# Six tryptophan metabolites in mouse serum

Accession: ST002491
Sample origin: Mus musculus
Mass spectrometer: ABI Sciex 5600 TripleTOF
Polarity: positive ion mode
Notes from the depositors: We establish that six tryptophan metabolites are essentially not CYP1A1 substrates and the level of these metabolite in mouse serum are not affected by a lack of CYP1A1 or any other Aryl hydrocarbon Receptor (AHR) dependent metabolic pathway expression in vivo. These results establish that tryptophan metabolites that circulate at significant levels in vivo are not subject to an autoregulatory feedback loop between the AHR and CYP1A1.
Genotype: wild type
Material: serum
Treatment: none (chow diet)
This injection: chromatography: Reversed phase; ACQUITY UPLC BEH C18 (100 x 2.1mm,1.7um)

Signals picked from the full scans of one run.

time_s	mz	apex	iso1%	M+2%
314	199.095	1.3e2	-	-
316	144.101	1.1e3	-	-
316	269.098	1.2e2	-	-
316	137.058	1.1e2	-	-
316	110.960	8.2e1	-	-
316	215.089	7.2e1	-	-
316	69.045	6.0e1	-	-
316	327.079	5.6e1	-	-
316	61.007	4.1e1	-	-
319	245.136	1.3e3	-	-
319	207.062	7.5e2	-	-
319	55.007	1.9e2	-	-
319	306.137	9.5e1	-	-
319	121.064	7.2e1	-	-
321	169.085	7.0e2	-	-
321	151.075	4.6e2	-	-
321	123.080	4.6e2	-	-
321	119.085	3.4e2	-	-
321	232.154	3.2e2	-	-
321	225.073	2.4e2	-	-
321	155.068	2.0e2	-	-
321	626.350	1.2e2	-	-
321	359.198	7.7e1	-	-
324	171.099	5.8e2	-	-
324	361.233	2.0e2	-	-
324	249.186	1.9e2	-	-
324	279.096	1.3e2	-	-
324	154.967	1.1e2	-	-
324	167.917	7.2e1	-	-
326	130.966	6.9e2	-	-
326	413.266	2.3e2	-	-
326	639.355	2.0e2	-	-
329	249.072	8.4e2	-	-
329	289.138	5.9e2	-	-
329	457.266	4.0e2	-	-
329	111.043	3.6e2	-	-
329	388.225	3.5e2	-	-
329	129.054	2.6e2	-	-
329	139.075	2.0e2	-	-
329	259.115	1.6e2	-	-
329	215.020	1.3e2	-	-
329	363.074	1.2e2	-	-
329	115.963	9.9e1	-	-
329	81.937	9.7e1	-	-
329	56.156	9.5e1	-	-
332	127.075	1.8e2	-	-
332	223.095	1.6e2	-	-
332	191.069	1.2e2	-	-
332	392.290	1.0e2	-	-
332	133.928	1.0e2	-	-
332	157.084	8.7e1	-	-
332	98.982	4.7e1	-	-
334	137.096	5.2e2	-	-
334	335.125	3.1e2	-	-
334	638.351	2.7e2	-	-
334	165.091	2.6e2	-	-
334	257.147	2.1e2	-	-
334	156.965	8.9e1	-	-
334	62.866	7.6e1	-	-
339	265.105	1.8e2	-	-
339	91.053	1.3e2	-	-
339	207.103	9.5e1	-	-
342	625.193	4.5e2	-	-
342	215.125	4.2e2	-	-
342	360.070	2.5e2	-	-
342	114.971	6.0e1	-	-
345	231.061	1.3e3	-	-
345	81.070	6.8e2	-	-
345	243.123	4.3e2	-	-
345	186.956	1.3e2	-	-
345	99.968	5.9e1	-	-
347	596.342	7.5e2	-	-
347	145.048	2.1e2	-	-
347	626.351	2.0e2	-	-
347	341.096	1.9e2	-	-
347	159.962	1.7e2	-	-
347	127.039	1.4e2	-	-
347	53.845	1.4e2	-	-
347	126.966	1.1e2	-	-
350	225.112	2.7e2	-	-
355	307.113	5.5e2	-	-
358	309.200	1.1e2	-	-
360	283.115	1.2e3	-	-
360	271.115	7.6e2	-	-
360	434.194	5.3e2	-	-
360	876.480	2.5e2	-	-
363	500.291	4.3e2	-	-
363	190.933	2.2e2	-	-
365	499.288	7.9e2	-	-
365	620.747	2.5e2	58	-
365	257.146	1.9e2	-	-
365	209.117	9.5e1	-	-
368	427.753	2.5e2	-	-
368	199.096	1.7e2	-	-
370	253.105	9.8e2	-	-
370	195.100	6.8e2	-	-
370	811.269	2.5e2	-	-
370	119.085	1.1e2	-	-
370	109.101	6.5e1	-	-
373	191.068	3.1e2	-	-
